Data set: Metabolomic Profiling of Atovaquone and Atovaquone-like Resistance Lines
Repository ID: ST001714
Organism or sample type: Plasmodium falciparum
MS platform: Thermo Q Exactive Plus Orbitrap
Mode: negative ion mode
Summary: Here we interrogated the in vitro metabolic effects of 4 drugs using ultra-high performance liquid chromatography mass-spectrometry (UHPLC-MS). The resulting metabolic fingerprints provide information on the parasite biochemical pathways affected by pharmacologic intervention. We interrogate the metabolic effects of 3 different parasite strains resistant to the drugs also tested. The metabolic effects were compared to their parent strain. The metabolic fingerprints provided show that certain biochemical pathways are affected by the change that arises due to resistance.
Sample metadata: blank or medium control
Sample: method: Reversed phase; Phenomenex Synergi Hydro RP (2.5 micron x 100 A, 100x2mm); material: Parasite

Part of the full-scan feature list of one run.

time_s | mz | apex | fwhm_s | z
429 | 231.135 | 1.5e5 | 5 | -
429 | 289.218 | 6.3e4 | 8 | -
430 | 122.033 | 8.4e4 | 154 | -
430 | 223.979 | 7.8e4 | 33 | -
430 | 144.103 | 7.4e4 | 28 | -
430 | 138.988 | 6.2e4 | 33 | -
430 | 190.108 | 6.0e4 | 18 | -
431 | 251.974 | 1.8e5 | 65 | -
431 | 218.103 | 1.2e5 | 13 | -
431 | 209.963 | 1.1e5 | 93 | -
431 | 208.075 | 7.9e4 | 9 | -
432 | 296.187 | 2.6e5 | 6 | 1
435 | 191.073 | 2.7e5 | 10 | 1
435 | 221.103 | 1.0e5 | 27 | -
435 | 105.017 | 1.1e5 | 36 | -
435 | 288.218 | 7.8e4 | 4 | -
435 | 360.239 | 7.0e4 | 7 | 1
436 | 224.096 | 9.1e4 | 15 | -
436 | 203.092 | 7.8e4 | 28 | -
436 | 153.103 | 1.9e5 | 6 | 1
438 | 234.135 | 2.4e5 | 24 | 1
438 | 272.187 | 2.1e5 | 12 | 1
439 | 354.138 | 7.7e4 | 6 | -
439 | 299.234 | 7.5e4 | 9 | -
439 | 220.119 | 6.8e4 | 5 | -
440 | 189.058 | 6.6e4 | 13 | -
440 | 190.077 | 5.9e4 | 10 | -
440 | 384.148 | 1.2e5 | 7 | -
441 | 163.039 | 1.1e5 | 10 | -
441 | 295.201 | 9.3e4 | 4 | -
441 | 127.019 | 1.3e5 | 7 | -
441 | 106.016 | 1.1e5 | 10 | -
441 | 334.237 | 7.2e4 | 4 | -
441 | 320.221 | 6.3e4 | 4 | -
442 | 117.036 | 4.2e5 | 9 | -
442 | 125.023 | 3.7e5 | 9 | -
442 | 204.124 | 2.8e5 | 9 | -
442 | 108.012 | 2.4e5 | 10 | -
442 | 107.013 | 2.3e5 | 10 | -
442 | 128.018 | 2.1e5 | 9 | -
442 | 202.145 | 2.1e5 | 26 | -
442 | 137.043 | 2.1e5 | 9 | -
442 | 290.197 | 2.0e5 | 12 | -
442 | 165.035 | 2.0e5 | 18 | -
442 | 221.103 | 1.9e5 | 8 | -
442 | 235.119 | 1.9e5 | 25 | 1
442 | 175.017 | 1.8e5 | 15 | -
442 | 127.040 | 1.8e5 | 10 | -
442 | 110.008 | 1.7e5 | 14 | -
442 | 102.020 | 1.7e5 | 9 | -
442 | 218.103 | 1.6e5 | 9 | -
442 | 351.264 | 1.5e5 | 5 | -
442 | 139.038 | 1.4e5 | 35 | -
442 | 229.192 | 1.3e5 | 13 | -
442 | 158.082 | 1.3e5 | 10 | -
442 | 266.211 | 1.3e5 | 6 | -
442 | 116.040 | 1.2e5 | 9 | -
442 | 344.244 | 1.1e5 | 7 | 1
442 | 98.972 | 1.0e5 | 8 | -
442 | 259.203 | 9.2e4 | 4 | -
442 | 164.038 | 9.0e4 | 17 | -
442 | 185.041 | 8.7e4 | 3 | -
442 | 217.108 | 8.6e4 | 10 | -
442 | 350.232 | 8.4e4 | 4 | -
442 | 157.010 | 8.2e4 | 5 | -
442 | 286.158 | 8.0e4 | 5 | -
442 | 220.119 | 7.9e4 | 7 | -
442 | 316.226 | 7.9e4 | 4 | -
442 | 126.023 | 7.7e4 | 9 | -
442 | 282.171 | 6.9e4 | 4 | -
442 | 209.166 | 6.6e4 | 4 | -
442 | 86.061 | 6.4e4 | 11 | -
442 | 343.260 | 6.4e4 | 7 | -
442 | 190.108 | 6.2e4 | 9 | -
443 | 131.010 | 3.8e5 | 8 | -
443 | 219.087 | 2.0e5 | 8 | -
443 | 130.014 | 2.0e5 | 12 | -
443 | 174.021 | 1.2e5 | 14 | -
443 | 264.952 | 1.2e5 | 22 | -
443 | 163.061 | 1.1e5 | 7 | -
443 | 159.066 | 1.0e5 | 9 | -
443 | 389.302 | 8.7e4 | 8 | -
443 | 317.245 | 7.9e4 | 6 | -
443 | 333.240 | 7.7e4 | 6 | -
443 | 156.067 | 6.9e4 | 33 | -
443 | 368.153 | 6.5e4 | 8 | -
443 | 144.974 | 9.5e4 | 9 | -
443 | 205.072 | 7.5e4 | 6 | -
443 | 141.033 | 6.0e4 | 7 | -
444 | 175.097 | 3.5e5 | 9 | 1
444 | 119.032 | 3.4e5 | 11 | -
444 | 88.004 | 1.1e5 | 8 | -
444 | 124.026 | 7.8e4 | 9 | -
445 | 168.989 | 1.2e5 | 7 | -
445 | 170.007 | 1.1e5 | 7 | -
445 | 188.972 | 1.0e5 | 7 | -
445 | 276.992 | 7.1e4 | 7 | -
445 | 141.982 | 7.0e4 | 10 | -
445 | 196.995 | 6.2e4 | 8 | -
445 | 164.957 | 1.7e5 | 7 | -
445 | 161.889 | 1.4e5 | 24 | -
445 | 194.989 | 1.3e5 | 7 | -
445 | 110.987 | 7.5e4 | 7 | -
445 | 147.027 | 6.6e4 | 5 | -
446 | 165.015 | 1.1e5 | 8 | -
446 | 137.987 | 7.2e4 | 4 | -
446 | 166.891 | 7.1e4 | 28 | -
446 | 250.992 | 6.8e4 | 7 | -
446 | 144.012 | 6.7e4 | 8 | -
446 | 166.993 | 6.7e4 | 4 | -
446 | 153.015 | 3.3e5 | 62 | -
446 | 142.979 | 2.7e5 | 8 | -
446 | 162.888 | 1.5e5 | 26 | -
446 | 118.036 | 8.3e4 | 10 | -
446 | 88.988 | 8.0e4 | 42 | -
446 | 163.890 | 7.3e4 | 26 | -
447 | 157.012 | 3.4e5 | 8 | -
447 | 183.005 | 3.0e5 | 7 | -
447 | 145.009 | 2.7e5 | 8 | -
447 | 152.019 | 2.3e5 | 63 | -
447 | 164.889 | 2.3e5 | 20 | -
447 | 147.005 | 1.6e5 | 8 | -
447 | 156.997 | 1.4e5 | 8 | -
447 | 133.014 | 1.3e5 | 47 | -
447 | 160.889 | 6.8e4 | 26 | -
447 | 140.984 | 6.8e4 | 9 | -
447 | 162.893 | 6.2e4 | 35 | -
448 | 125.003 | 3.1e5 | 8 | -
448 | 291.007 | 2.8e5 | 7 | -
448 | 181.009 | 2.1e5 | 5 | -
448 | 253.030 | 1.9e5 | 7 | -
448 | 158.890 | 1.4e5 | 20 | -
448 | 260.976 | 1.4e5 | 6 | -
448 | 265.008 | 1.2e5 | 5 | -
448 | 176.988 | 1.2e5 | 6 | -
448 | 155.032 | 1.2e5 | 7 | -
448 | 222.999 | 1.1e5 | 5 | -
448 | 140.986 | 9.9e4 | 7 | -
448 | 124.006 | 9.4e4 | 7 | -
448 | 387.026 | 9.0e4 | 7 | -
448 | 201.038 | 8.9e4 | 7 | -
448 | 154.975 | 8.6e4 | 26 | -
448 | 251.051 | 8.5e4 | 7 | -
448 | 229.069 | 1.6e5 | 6 | -
448 | 189.035 | 6.5e4 | 7 | -
448 | 132.030 | 5.7e4 | 7 | -
449 | 141.034 | 8.3e4 | 9 | -
449 | 220.083 | 5.9e4 | 8 | -
449 | 141.000 | 7.8e4 | 12 | -
450 | 153.018 | 7.0e4 | 18 | -
451 | 157.007 | 1.6e5 | 13 | -
451 | 180.080 | 5.9e4 | 11 | -
451 | 136.892 | 1.6e5 | 6 | -
451 | 198.054 | 1.5e5 | 13 | -
451 | 264.137 | 1.2e5 | 12 | -
451 | 156.010 | 1.1e5 | 15 | -
451 | 127.017 | 1.1e5 | 7 | -
451 | 177.013 | 1.0e5 | 13 | -
451 | 139.017 | 1.0e5 | 7 | -
451 | 249.174 | 8.7e4 | 8 | -
451 | 250.158 | 8.6e4 | 6 | -
451 | 176.017 | 8.4e4 | 7 | -
451 | 178.943 | 8.1e4 | 10 | -
451 | 266.153 | 7.7e4 | 11 | -
451 | 162.839 | 7.7e4 | 6 | -
451 | 210.072 | 7.0e4 | 11 | -
451 | 329.231 | 6.2e4 | 6 | -
452 | 284.155 | 4.2e5 | 7 | 1
452 | 256.160 | 3.3e5 | 4 | 1
452 | 154.015 | 3.0e5 | 19 | -
452 | 199.805 | 2.7e5 | 5 | -
452 | 186.966 | 2.4e5 | 11 | -
452 | 168.914 | 2.1e5 | 5 | -
452 | 208.075 | 2.0e5 | 11 | -
452 | 248.142 | 1.7e5 | 7 | -
452 | 270.140 | 1.6e5 | 5 | 1
452 | 132.946 | 1.6e5 | 6 | -
452 | 274.962 | 1.6e5 | 11 | -
452 | 272.155 | 1.4e5 | 6 | -
452 | 213.071 | 1.4e5 | 13 | -
452 | 170.911 | 1.3e5 | 5 | -
452 | 214.113 | 1.1e5 | 4 | -
452 | 156.925 | 1.0e5 | 10 | -
452 | 130.957 | 9.7e4 | 8 | -
452 | 96.922 | 9.0e4 | 5 | -
452 | 146.867 | 8.8e4 | 4 | -
452 | 144.869 | 8.5e4 | 4 | -
452 | 152.884 | 8.4e4 | 4 | -
452 | 150.886 | 8.2e4 | 5 | -
452 | 184.038 | 8.2e4 | 13 | -
452 | 180.859 | 7.9e4 | 5 | -
452 | 188.963 | 7.7e4 | 11 | -
452 | 162.842 | 7.5e4 | 4 | -
452 | 160.842 | 7.4e4 | 5 | -
452 | 216.110 | 7.4e4 | 4 | -
452 | 197.059 | 7.1e4 | 8 | -
452 | 153.869 | 6.5e4 | 6 | -
452 | 257.819 | 6.2e4 | 6 | -
452 | 204.092 | 6.1e4 | 4 | -
452 | 134.943 | 6.0e4 | 6 | -
